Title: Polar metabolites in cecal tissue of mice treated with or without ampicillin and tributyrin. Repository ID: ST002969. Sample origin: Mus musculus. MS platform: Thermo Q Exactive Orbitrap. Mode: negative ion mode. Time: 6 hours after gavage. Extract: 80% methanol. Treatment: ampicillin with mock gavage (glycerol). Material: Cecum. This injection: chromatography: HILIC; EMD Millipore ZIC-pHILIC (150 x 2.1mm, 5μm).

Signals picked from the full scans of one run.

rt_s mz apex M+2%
526 459.094 4.2e5 4
527 61.009 1.5e5 -
527 184.062 5.1e4 -
528 528.264 3.3e5 4
528 537.199 4.7e4 -
529 226.083 9.5e4 -
530 654.301 3.2e5 -
531 91.030 1.5e5 -
531 168.034 6.3e4 -
531 228.055 6.2e4 -
531 94.005 5.2e4 -
533 296.617 2.3e5 -
533 61.008 1.5e5 -
533 160.062 1.4e5 -
533 108.020 9.3e4 -
533 432.181 7.6e4 -
533 93.010 5.9e4 -
533 60.931 4.5e4 -
535 173.046 6.4e4 -
537 188.056 2.6e5 -
537 187.062 6.0e4 -
539 91.030 1.8e5 -
539 131.037 1.3e5 -
539 118.041 1.2e5 -
539 105.046 1.0e5 -
539 138.067 8.3e4 -
539 144.057 6.0e4 -
539 198.079 5.3e4 -
541 111.009 3.7e5 -
541 132.013 3.4e5 -
541 60.977 1.4e5 -
541 456.182 9.2e4 -
543 136.020 9.0e4 -
543 226.996 6.0e4 -
543 607.131 1.6e5 8
545 116.072 1.5e5 -
545 61.008 1.2e5 -
545 114.936 8.4e4 -
545 215.067 6.2e4 -
545 119.035 5.3e4 -
545 252.088 4.5e4 -
545 194.997 4.4e4 -
545 505.099 1.0e5 7
545 602.313 8.9e4 7
546 226.039 7.4e4 -
546 163.040 5.6e4 -
547 560.266 4.6e4 -
548 65.014 2.9e5 -
548 170.021 2.2e5 -
548 91.030 1.9e5 -
548 66.010 1.8e5 -
548 72.999 1.8e5 -
548 173.096 1.6e5 -
548 131.036 1.2e5 -
548 148.052 1.1e5 -
548 69.009 1.0e5 -
548 61.009 9.7e4 -
548 100.004 9.2e4 -
548 187.109 6.3e4 -
548 225.089 5.7e4 -
550 130.051 3.6e5 -
550 57.034 3.1e5 -
550 147.045 2.0e5 -
550 221.030 1.0e5 -
551 563.162 4.2e5 6
552 338.088 7.2e4 -
552 158.119 6.7e4 -
552 218.067 5.9e4 -
552 160.098 4.5e4 -
553 537.666 5.0e4 -
554 128.010 4.8e5 -
554 117.019 4.3e5 -
554 162.077 3.4e5 -
554 188.093 2.5e5 -
554 169.098 2.4e5 -
554 144.030 1.5e5 -
554 175.025 6.5e4 -
554 248.114 6.2e4 -
554 146.082 5.9e4 -
554 204.124 5.2e4 -
556 102.056 2.8e5 -
556 116.072 2.1e5 -
556 149.046 1.2e5 -
556 202.109 6.4e4 -
556 515.681 1.5e5 -
558 131.036 1.4e5 -
558 148.052 1.3e5 -
558 190.109 1.2e5 -
558 392.120 8.3e4 -
558 178.072 8.0e4 -
558 195.051 6.5e4 -
558 146.072 6.4e4 -
558 96.057 6.1e4 -
560 109.041 4.8e5 -
560 145.052 3.5e5 -
560 92.026 2.5e5 -
560 236.114 2.2e5 -
560 68.014 2.0e5 -
560 134.036 1.4e5 -
560 122.036 1.3e5 -
560 159.068 1.2e5 -
560 118.041 1.2e5 -
560 157.052 1.1e5 -
560 171.068 1.1e5 -
560 133.052 1.0e5 -
560 112.023 8.9e4 -
560 90.010 8.6e4 -
560 105.046 8.0e4 -
560 162.067 6.3e4 -
560 172.063 6.2e4 -
560 173.083 6.0e4 -
560 121.041 5.6e4 -
560 159.030 5.3e4 -
560 134.072 5.3e4 -
560 189.078 5.1e4 -
560 116.025 4.8e4 -
560 144.057 4.7e4 -
560 514.673 4.0e5 -
560 525.666 9.6e4 -
564 111.009 3.3e5 -
564 79.957 5.0e4 -
564 513.666 2.5e5 -
566 501.666 4.0e5 -
566 711.321 7.9e4 12
566 797.358 6.9e4 19
566 739.353 6.1e4 15
567 297.614 1.2e5 -
567 184.098 8.0e4 -
567 136.101 6.5e4 -
567 131.084 5.7e4 -
567 189.004 5.0e4 -
567 224.057 4.5e4 -
568 575.272 1.5e5 -
568 491.267 1.1e5 5
568 552.269 1.0e5 -
569 72.999 1.9e5 -
569 118.041 1.0e5 -
569 309.112 8.5e4 -
569 358.045 8.2e4 -
569 138.067 5.6e4 -
570 500.658 1.1e5 -
571 61.008 9.9e4 -
571 148.007 5.2e4 -
571 514.282 1.7e5 -
571 616.224 1.5e5 9
573 134.072 5.6e4 -
573 144.057 4.6e4 -
573 632.198 6.9e4 19
573 499.650 5.5e4 -
575 72.999 2.0e5 -
575 62.004 8.5e4 -
575 127.051 4.5e4 -
575 595.131 1.9e5 8
575 487.650 1.4e5 -
575 715.331 4.8e4 14
577 383.047 5.8e4 -
577 320.092 5.6e4 -
577 467.087 9.5e4 -
579 330.069 2.0e5 -
579 268.070 9.1e4 -
579 557.137 1.2e5 4
579 598.151 9.0e4 6
579 543.140 6.5e4 5
579 488.152 5.4e4 -
579 573.111 5.1e4 9
579 803.236 5.0e4 13
580 253.119 7.2e4 -
580 352.051 4.7e4 -
581 616.292 1.4e5 -
581 478.162 1.1e5 -
581 486.642 7.5e4 -
582 102.020 1.0e5 -
582 61.972 8.5e4 -
582 144.067 4.9e4 -
583 481.208 8.9e4 5
584 145.052 4.0e5 -
584 91.030 1.9e5 -
584 121.052 1.9e5 -
584 120.057 1.7e5 -
584 131.037 1.7e5 -
584 134.036 1.6e5 -
584 148.052 1.5e5 -
584 130.041 1.3e5 -
584 107.025 1.1e5 -
584 159.068 1.1e5 -
584 171.068 1.0e5 -
584 90.010 9.5e4 -
584 99.020 8.9e4 -
584 73.000 8.9e4 -
584 93.009 7.4e4 -
584 198.078 5.3e4 -
586 266.089 1.4e5 -
586 133.051 1.3e5 -
586 237.008 6.3e4 -
586 261.109 5.1e4 -
588 63.993 2.8e5 -
588 190.072 1.8e5 -
588 577.121 9.5e4 -
590 126.905 2.7e5 -
590 253.031 1.6e5 -
590 196.029 1.2e5 -
592 146.966 3.9e5 -
592 60.977 1.0e5 -
592 61.972 9.2e4 -
592 62.992 6.8e4 -
592 350.120 6.2e4 -
592 446.116 1.3e5 6
592 487.238 5.5e4 -
592 473.634 5.2e4 -
594 429.083 1.3e5 -
594 492.079 1.4e5 5
596 209.067 3.6e5 -
596 62.985 1.5e5 -
596 56.996 4.6e4 -
597 163.061 2.4e5 -
597 61.008 1.1e5 -
597 213.012 6.3e4 -
599 145.052 3.2e5 -
599 181.051 1.9e5 -
599 121.052 1.4e5 -
599 131.036 1.4e5 -
599 130.041 1.3e5 -
599 171.068 1.1e5 -
599 91.030 1.1e5 -
599 150.067 1.0e5 -
599 157.052 1.0e5 -
599 186.079 8.0e4 -
599 138.067 6.6e4 -
599 194.997 5.4e4 -
601 73.000 3.3e5 -
601 89.052 3.1e5 -
601 285.094 2.6e5 -
601 283.078 1.8e5 -
601 165.040 8.5e4 -
601 142.051 6.3e4 -
603 178.018 3.0e5 -
603 205.978 1.1e5 -
603 320.116 8.5e4 -
605 143.035 5.3e4 -
607 222.098 3.6e5 -
607 88.916 1.4e5 -
607 179.056 1.0e5 -
607 124.040 6.3e4 -
607 206.049 4.6e4 -
607 648.301 1.0e5 -
607 461.208 8.2e4 -
609 89.052 4.8e5 -
609 289.037 2.5e5 -
609 277.074 1.3e5 -
609 288.041 6.4e4 -
609 128.960 6.2e4 -
609 484.174 6.9e4 -
611 116.035 1.6e5 -
611 74.025 1.2e5 -
611 189.046 8.5e4 -
611 258.079 8.4e4 -
611 648.803 6.2e4 -
613 130.051 2.1e5 -
615 89.079 1.1e5 -
615 114.024 6.9e4 -
616 73.001 3.7e5 -
616 288.084 1.5e5 -
617 499.219 6.7e4 -
618 115.021 2.2e5 -
618 68.014 1.4e5 -
618 114.936 1.1e5 -
618 61.008 1.1e5 -
618 279.233 8.3e4 -
618 288.041 4.6e4 -
620 256.086 3.5e5 -
620 199.072 1.2e5 -
620 88.970 7.8e4 -
622 132.057 3.6e5 -
622 121.052 2.2e5 -
622 151.061 1.4e5 -
622 122.036 1.4e5 -
622 292.140 1.3e5 -
622 202.109 1.0e5 -
622 249.079 8.7e4 -
622 473.130 7.2e4 15
624 111.009 2.9e5 -
624 375.275 9.3e4 -
624 281.249 7.4e4 -
624 168.067 5.1e4 -
624 637.142 1.8e5 7
624 444.181 9.3e4 -
626 78.959 1.3e5 -
626 103.999 1.2e5 -
626 177.077 1.1e5 -
626 297.055 6.3e4 -
626 669.169 8.8e4 11
626 566.186 6.0e4 -
628 145.052 3.7e5 -
628 149.047 3.5e5 -
628 92.026 2.3e5 -
628 131.036 1.7e5 -
628 136.052 1.7e5 -
628 91.031 1.7e5 -
628 120.057 1.5e5 -
628 118.041 1.4e5 -
628 157.052 1.4e5 -
628 134.036 1.3e5 -
628 68.014 1.3e5 -
628 171.067 1.3e5 -
628 99.020 1.2e5 -
628 95.025 1.2e5 -
628 65.998 1.2e5 -
628 130.041 1.1e5 -
628 90.010 1.1e5 -
628 108.020 1.1e5 -
628 125.001 9.1e4 -
628 124.052 9.1e4 -
628 294.993 7.3e4 -
628 105.046 6.6e4 -
628 138.067 5.9e4 -
628 202.073 4.8e4 -
628 656.299 3.7e5 -
628 443.108 3.4e5 4
628 492.186 2.8e5 5
628 633.296 1.7e5 -
628 469.208 6.6e4 -
630 392.068 6.6e4 -
630 163.025 5.3e4 -
630 399.082 4.5e4 -
632 150.042 2.2e5 -
632 420.128 1.3e5 -
632 100.041 1.2e5 -
632 145.014 1.1e5 -
632 321.091 8.0e4 -
632 191.002 7.0e4 -
632 225.113 4.8e4 -
632 643.239 1.0e5 5
633 217.035 2.7e5 -
633 150.040 2.3e5 -
633 351.071 1.5e5 -
633 165.040 8.1e4 -
633 237.062 8.0e4 -
633 226.996 7.2e4 -
633 250.039 5.6e4 -
633 154.051 5.5e4 -
633 153.054 5.4e4 -
633 170.997 5.1e4 -
633 271.070 4.8e4 -
635 94.981 4.2e5 -
635 89.052 1.0e5 -
635 88.997 9.2e4 -
635 88.988 4.7e4 -
637 209.030 1.7e5 -
637 251.060 7.3e4 -
637 159.030 5.0e4 -
637 143.046 4.5e4 -
639 217.083 2.2e5 -
639 152.023 1.4e5 -
639 61.009 6.3e4 -
639 223.039 4.7e4 -
639 193.024 4.5e4 -
640 565.121 1.6e5 -
640 467.193 5.0e4 -
643 59.014 3.0e5 -
643 60.978 6.3e4 -
643 88.997 5.7e4 -
643 116.929 4.9e4 -
643 566.124 4.6e4 -
645 325.042 5.0e4 -
645 565.215 1.2e5 5
645 607.132 9.1e4 -
647 128.072 5.7e4 -
649 146.082 1.7e5 -
649 131.091 5.0e4 -
649 585.057 5.1e4 8
651 471.204 7.2e4 -
653 161.009 4.6e4 -
655 274.112 1.7e5 -
655 84.991 1.3e5 -
655 278.119 5.5e4 -
655 535.110 7.4e4 6
657 229.083 1.7e5 -
657 107.045 1.1e5 -
657 121.052 1.0e5 -
657 107.025 1.0e5 -
657 148.052 8.9e4 -
657 159.068 8.1e4 -
657 134.036 8.0e4 -
657 130.041 7.8e4 -
657 122.036 7.8e4 -
657 133.052 6.5e4 -
657 186.078 5.4e4 -
657 173.083 4.8e4 -
657 553.194 7.3e4 5
658 146.046 2.5e5 -
660 311.116 4.6e5 -
660 310.119 1.1e5 -
660 328.045 9.3e4 -
660 162.023 8.1e4 -
660 360.127 5.5e4 -
660 153.006 5.3e4 -
662 59.014 1.8e5 -
662 309.100 8.7e4 -
664 197.067 4.3e5 -
664 66.010 9.9e4 -
